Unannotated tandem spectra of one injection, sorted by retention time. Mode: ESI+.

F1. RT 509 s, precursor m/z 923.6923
645.5421[100] 301.1416[18] 644.5969[4]

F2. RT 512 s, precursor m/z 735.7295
735.7323[100] 630.6196[16] 88.1126[14] 648.6149[4] 648.6406[3] 184.0724[3] 264.2718[3] 675.5270[2] 718.6195[2] 634.5441[2] 612.6111[1] 59.0614[1] 184.0839[1] 349.2415[1]

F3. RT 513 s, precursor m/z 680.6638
663.4520[100] 607.3879[28] 551.3257[19] 495.2639[16] 680.6592[10] 409.3289[8] 575.5022[6] 381.2994[6] 645.5693[4] 439.2018[4] 663.5723[3]

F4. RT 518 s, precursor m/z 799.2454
799.2492[100] 59.0626[9] 698.5815[6] 391.2984[5] 392.2775[3] 695.5836[3] 391.2746[3] 695.6115[2] 715.6338[2] 113.1349[1] 392.3000[1]

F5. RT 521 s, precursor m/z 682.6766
665.4586[100] 682.6797[79] 609.3954[27] 647.5761[15] 553.3372[15] 497.2691[11] 496.2639[9] 382.3364[6] 552.3246[5] 647.6152[5] 619.5962[5] 341.3075[5] 441.2088[5] 577.5090[4]

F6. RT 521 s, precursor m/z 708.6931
708.6971[100] 607.3877[12] 663.4501[11] 495.2701[10] 551.3212[6] 59.0624[6] 409.3282[4] 603.5215[4] 603.5468[3] 650.6404[3] 691.4871[2] 411.3345[2] 673.5065[2] 663.6456[2]

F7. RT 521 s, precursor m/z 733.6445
733.6414[100] 59.0617[9] 184.0732[8] 698.6204[2] 71.0627[1] 632.6326[1] 184.0826[1] 86.0682[1] 102.1278[1] 408.3329[1]

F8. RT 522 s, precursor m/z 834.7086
834.7166[100] 799.6666[16] 535.4388[14] 563.4733[13] 547.4803[10] 575.5077[10] 799.6945[9] 575.4852[9] 521.4584[7] 545.4653[5] 549.4952[5] 548.4612[4] 545.4367[4] 311.2540[4]

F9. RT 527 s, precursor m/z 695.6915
580.5371[100] 660.5925[13] 650.6408[4] 678.6143[3] 343.3098[3] 393.3250[3] 342.3056[3] 678.5918[3] 579.5380[2] 392.3211[2] 576.4987[2]

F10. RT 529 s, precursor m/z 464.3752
464.3759[100] 74.0980[74] 431.0788[16] 404.2932[5] 102.1271[2] 88.1151[2] 447.3410[2] 341.0110[2]

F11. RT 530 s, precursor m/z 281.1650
151.0275[100] 150.0257[95] 149.0224[57] 281.1621[26] 207.0902[19] 206.0869[9] 121.0284[5] 122.0331[4] 205.0842[4] 123.0331[3]

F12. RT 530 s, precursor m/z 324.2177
324.2141[100] 149.0233[51] 279.1630[47] 205.0838[22] 223.1120[10] 139.0126[8] 282.1949[6] 181.0614[3] 306.2121[3] 223.1477[3] 113.0543[2] 158.9817[2] 222.1442[2] 86.0981[2]

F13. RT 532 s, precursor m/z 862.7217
827.7086[100] 573.4900[63] 575.5012[55] 547.4745[34] 845.7219[29] 545.4494[28] 601.5119[12] 563.4990[11] 809.7064[8] 589.5052[7] 603.5411[6] 577.5139[4] 698.6448[4] 549.4874[4]

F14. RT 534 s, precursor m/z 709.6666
410.3333[100] 604.5350[88] 409.3310[65] 59.0624[15] 603.5338[8] 632.6358[6] 650.6541[6] 692.5972[6] 633.6443[5] 438.3650[4] 576.4979[3] 437.3570[3] 664.4548[3] 265.2587[2]

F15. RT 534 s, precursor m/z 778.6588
778.6634[100] 743.6182[70] 473.3299[21] 221.0476[13] 725.5970[11] 489.3363[7] 88.1123[6] 237.0411[5] 461.2924[5] 743.6782[4] 193.0182[4] 761.6190[4] 725.6369[4] 760.6474[4]

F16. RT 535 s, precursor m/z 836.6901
549.4863[100] 547.4717[81] 801.6976[57] 575.5010[36] 537.4461[35] 565.4785[33] 563.4617[25] 591.4985[25] 519.4392[23] 819.7078[23] 651.5331[21] 672.6271[19] 573.4871[15] 521.4583[13]

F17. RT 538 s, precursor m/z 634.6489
634.6420[100] 616.6366[23] 268.2970[10] 617.4210[5] 265.2748[4] 266.2806[4] 286.3042[2] 284.2888[1] 264.2758[1] 335.2533[1] 366.3684[1] 253.2684[1] 121.0713[1] 368.3879[1]

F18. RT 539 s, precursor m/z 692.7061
414.2686[100] 413.2635[67] 301.1387[29] 302.1443[22] 657.5933[11] 577.5171[11] 369.3376[9] 391.3268[8] 672.6508[5] 657.5623[5] 674.6660[4] 675.6055[4] 59.0621[4] 341.3224[3]

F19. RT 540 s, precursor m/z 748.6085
748.6182[100] 449.3533[5] 184.0637[5] 731.5087[5] 731.6502[5] 86.0673[4] 470.3265[3] 423.3578[3] 59.0637[2] 88.1096[2] 184.0838[2] 731.4095[2] 121.1023[1]

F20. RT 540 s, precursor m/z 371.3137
371.3191[100] 129.0546[49] 59.0619[49] 241.1769[41] 101.0607[37] 88.1102[16] 268.9860[14] 268.2550[14] 147.0605[14] 259.1940[14] 111.0438[12] 57.0710[4]

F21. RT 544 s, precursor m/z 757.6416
757.6509[100] 675.6385[10] 59.0632[4] 281.0500[2] 699.5836[2] 429.0894[2] 672.6023[1] 184.0724[1] 674.6360[1] 699.6159[1] 695.6271[1] 349.7551[1] 616.5367[1]

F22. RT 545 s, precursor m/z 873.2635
873.2621[100] 59.0627[3] 184.0753[2] 601.5233[1] 573.4838[1] 855.7407[1] 786.5843[1] 602.5198[1] 604.5277[1]

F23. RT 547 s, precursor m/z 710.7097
710.7113[100] 493.4247[38] 675.6147[34] 465.3920[19] 521.4504[18] 439.3794[18] 411.3490[15] 467.4081[9] 59.0629[6] 325.2726[5] 423.3543[4] 647.6386[4] 693.6227[3] 693.5842[3]

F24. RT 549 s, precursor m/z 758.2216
758.2200[100] 281.0476[13] 503.1068[10] 429.0888[7] 415.0382[6] 341.0168[6] 221.0835[4] 355.0668[3] 184.0666[1] 475.0017[1] 266.9998[1] 326.9594[1] 295.1064[1] 207.0337[1]

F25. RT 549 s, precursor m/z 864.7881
575.5014[100] 829.7227[59] 547.4695[50] 847.7398[22] 549.4847[19] 577.5132[14] 573.4862[14] 603.5300[12] 565.4742[9] 564.4710[6] 601.5120[4] 811.7151[3] 593.5021[3] 605.5416[3]

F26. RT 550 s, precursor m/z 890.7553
855.7413[100] 601.5181[51] 575.4968[47] 573.4841[42] 603.5297[15] 873.7471[12] 837.7337[9] 591.4850[6] 547.4673[5] 590.4913[4] 577.5132[4] 591.5142[4] 605.5396[4] 604.5487[4]

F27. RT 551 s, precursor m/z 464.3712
464.3658[100] 74.0973[63] 447.1321[5] 447.3591[5] 102.1262[1] 88.1089[1]

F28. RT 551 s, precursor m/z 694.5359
579.5302[100] 694.5338[22] 659.5972[8] 414.2683[4] 416.2706[3] 407.2519[3] 425.4017[2] 395.3518[2] 253.2542[2] 577.7148[2]

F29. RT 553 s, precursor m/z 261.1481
98.9749[100] 140.0033[73] 99.9808[31] 54.9868[28] 160.0371[26] 160.0202[21] 158.9903[21] 159.0406[16] 141.0090[15] 88.1156[8] 220.1012[6] 201.0602[6]

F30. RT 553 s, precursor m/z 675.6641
640.6268[100] 360.3514[19] 675.6641[11] 658.6390[3]

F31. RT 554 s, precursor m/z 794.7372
132.1383[100] 88.1134[41] 653.5363[41] 756.6116[29] 549.4780[29] 734.5674[24] 337.2404[14] 521.4408[12] 653.5657[11] 698.5755[9] 697.6022[9] 523.4434[8] 699.2714[7] 696.6016[7]

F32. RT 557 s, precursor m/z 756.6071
756.6077[100] 696.5819[22] 337.2396[11] 573.4800[1] 397.2990[1] 738.6938[1] 483.3745[1] 184.0744[1] 721.5929[1] 383.3304[1] 337.2653[1] 551.4835[1] 458.3167[1] 615.5375[1]

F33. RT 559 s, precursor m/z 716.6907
699.5959[100] 716.6844[95] 609.2526[28] 575.4999[21] 59.0623[9] 699.6457[7] 699.5090[7] 356.9827[6] 601.5171[3] 357.2766[2]

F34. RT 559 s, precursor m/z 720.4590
720.4694[100] 575.4909[72] 605.5344[61] 579.5449[53] 575.5082[38] 703.4304[33] 685.5684[33] 605.5723[31] 272.9295[21] 603.5248[15] 451.4085[13] 184.0765[9] 579.5242[8] 272.9125[5]

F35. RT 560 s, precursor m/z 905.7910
905.7847[100] 429.0871[12] 870.7638[9] 355.0695[9] 341.0161[3] 588.4985[2] 281.0493[2] 221.0834[2] 587.5026[2] 604.5330[2] 59.0622[2] 606.5452[1] 295.1000[1] 869.7045[1]

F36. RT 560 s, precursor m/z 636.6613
636.6613[100] 618.6505[20] 268.2970[16] 368.3922[7] 286.3104[4] 601.5160[2] 339.2833[2] 313.2761[1] 619.4531[1] 619.4980[1] 493.3019[1]

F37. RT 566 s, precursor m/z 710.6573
675.6280[100] 313.2678[16] 437.3914[14] 299.2588[14] 451.4185[13] 411.3763[10] 339.2820[8] 437.4121[7] 693.6481[6] 439.4157[5] 692.6379[4] 327.2825[4] 411.3392[3] 327.2987[3]

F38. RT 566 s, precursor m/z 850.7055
577.5109[100] 551.4692[72] 563.4998[25] 815.6584[25] 578.5215[24] 799.6259[20] 550.4921[14] 591.4919[12] 576.5133[10] 549.4850[8] 547.3375[8] 565.4890[8] 591.5294[8] 579.5001[7]

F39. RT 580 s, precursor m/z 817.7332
546.4585[100] 574.4883[84] 520.4442[83] 548.4709[56] 519.4413[50] 545.4550[48] 800.6812[37] 576.5080[34] 573.4877[32] 518.4269[28] 547.4702[24] 602.5239[16] 517.4232[15] 575.5015[15]

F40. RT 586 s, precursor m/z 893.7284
594.5173[100] 620.5322[88] 578.5207[65] 593.5142[51] 548.4740[40] 619.5309[38] 876.7525[35] 577.5217[29] 547.4706[26] 592.4987[17] 622.4933[17] 606.5508[14] 858.7201[12] 828.6686[11]

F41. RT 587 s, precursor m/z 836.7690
836.7609[100] 549.4833[13] 88.1133[13] 577.5146[10] 651.5305[3] 551.5037[3] 771.6629[2] 591.5529[1] 565.4890[1] 771.6310[1] 819.7469[1] 537.4473[1] 819.7913[1] 834.0641[1]

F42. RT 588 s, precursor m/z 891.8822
891.8828[100] 88.1130[7] 804.7834[7] 578.5214[5] 604.5421[4] 592.5029[4] 577.5139[3] 591.5060[3] 809.6511[3] 547.4675[3] 874.7429[3] 603.5316[2] 576.4982[2] 592.5367[1]

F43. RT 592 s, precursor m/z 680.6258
663.4525[100] 607.3943[29] 551.3273[19] 495.2669[17] 680.6297[14] 409.3812[6] 439.2007[4]

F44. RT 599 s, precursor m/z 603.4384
603.4363[100] 197.0808[18] 585.4362[3] 237.1121[3] 571.4342[2] 229.1909[2] 521.3681[2] 575.4474[2] 493.3536[2] 585.4114[1] 601.5962[1] 161.1314[1] 169.0900[1] 181.0861[1]

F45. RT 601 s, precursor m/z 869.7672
600.5053[100] 546.4590[86] 524.4753[84] 852.7123[58] 523.4703[56] 545.4550[49] 599.5009[46] 596.4734[28] 624.5054[28] 598.4853[27] 604.5378[15] 574.4898[14] 311.2552[14] 548.4748[13]

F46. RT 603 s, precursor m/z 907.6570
907.6483[100] 849.6905[93] 825.6970[36] 604.5325[27] 603.5365[13] 561.4843[10] 562.4992[5] 356.0641[5] 638.5170[5] 576.5054[4] 339.2907[4] 890.7314[4] 430.0907[4] 890.7739[4]

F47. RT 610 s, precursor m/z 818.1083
549.4789[100] 547.4675[75] 549.5015[51] 575.5074[48] 519.4356[43] 545.4500[23] 509.4584[23] 535.4723[20] 521.4547[20] 551.4902[18] 577.5266[15] 523.4880[12] 563.5162[11] 313.2786[10]

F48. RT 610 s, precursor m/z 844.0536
575.5008[100] 573.4871[38] 545.4528[25] 547.4665[18] 577.5143[17] 521.4569[16] 827.7274[10] 571.4760[9] 601.5175[7] 549.5107[6] 827.6704[6] 571.4431[4] 551.4963[3] 574.4915[3]

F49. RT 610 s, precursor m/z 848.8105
577.5068[100] 576.5039[95] 549.4767[84] 548.4738[81] 575.4995[48] 605.5394[36] 551.4927[35] 550.4891[35] 547.4707[35] 604.5369[27] 603.5262[26] 831.7324[26] 602.5209[15] 574.4900[12]

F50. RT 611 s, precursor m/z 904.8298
904.8243[100] 88.1132[14] 102.1283[6] 603.5314[5] 605.5457[5] 604.5356[2] 591.5283[2] 577.5163[1] 631.5530[1] 74.0985[1] 887.7653[1]

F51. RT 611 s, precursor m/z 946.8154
601.5174[100] 649.5170[36] 929.7565[28] 647.5018[24] 623.5012[20] 311.2353[9] 339.2879[8] 599.5021[7] 675.5324[6] 673.5195[5] 621.4862[5] 603.5332[5] 625.5192[5] 293.2248[3]

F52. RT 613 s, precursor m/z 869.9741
601.5112[100] 547.4706[90] 603.5338[28] 573.4835[24] 597.4918[23] 853.7310[23] 571.4753[22] 313.2768[13] 523.4557[10] 545.4617[9] 309.2472[8] 599.5156[6] 289.2543[6] 569.4422[5]

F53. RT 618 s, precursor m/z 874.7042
605.5404[100] 604.5374[94] 575.4949[72] 574.4908[64] 603.5320[48] 550.4912[37] 551.4938[35] 857.7513[28] 573.4878[24] 577.5125[19] 549.4874[15] 601.5148[15] 576.5068[13] 602.5240[12]

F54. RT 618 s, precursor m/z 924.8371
907.7715[100] 578.5219[94] 625.5164[93] 579.5247[82] 627.5333[61] 601.5172[50] 575.5018[44] 653.5493[44] 577.5161[38] 651.5227[30] 603.5335[26] 599.5011[25] 624.5048[24] 650.5214[20]

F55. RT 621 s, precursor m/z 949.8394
604.5382[100] 603.5347[59] 650.5224[50] 932.7787[34] 649.5183[24] 626.5207[10] 311.2378[7] 339.2861[7] 625.5196[6] 628.5396[6] 602.5222[4] 676.5360[4] 624.5046[4] 627.5337[3]

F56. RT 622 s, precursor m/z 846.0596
577.5171[100] 575.5024[88] 547.4728[86] 573.4830[68] 576.5020[46] 549.4904[38] 574.4900[23] 339.2975[16] 603.5584[14] 523.4688[13] 603.5450[12] 575.5302[12] 547.4454[11] 548.4706[10]

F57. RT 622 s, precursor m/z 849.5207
550.4880[100] 549.4844[95] 578.5185[84] 576.5039[73] 577.5153[67] 604.5358[59] 575.5005[57] 603.5328[37] 832.7462[18] 552.5066[7] 265.2516[5] 847.0525[5] 551.5001[4] 313.2734[4]

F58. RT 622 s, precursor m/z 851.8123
551.4937[100] 552.4961[77] 578.5162[71] 550.4894[61] 579.5245[61] 577.5106[56] 580.5266[54] 606.5439[29] 576.5053[26] 605.5400[23] 549.4844[17] 604.5359[14] 834.7476[11] 575.5010[5]

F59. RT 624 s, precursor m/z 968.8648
968.8575[100] 88.1122[12] 965.7621[2] 577.5148[1] 951.7562[1] 603.5206[1] 575.5005[1]

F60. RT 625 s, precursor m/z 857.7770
575.5007[100] 603.5322[83] 601.5176[32] 839.7479[24] 577.5197[11] 629.5477[6] 501.4586[4] 545.4803[4] 527.4885[4] 549.4807[3] 313.2692[3] 265.2504[3] 339.2858[3]

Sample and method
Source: Homo sapiens
Treatment: oleic acid 200 uM
Time: 24 h
Medium: delipidated serum DMEM
Method: positive mode QTOF lipidomics
Genotype: empty vector control
Strain: HuH-7 Lok
Material: cultured hepatoma cells
Study: Metabolomics Workbench ST000678 - GNPS - Functional genomics study on Non Alcoholic fatty liver disease (NAFLD)
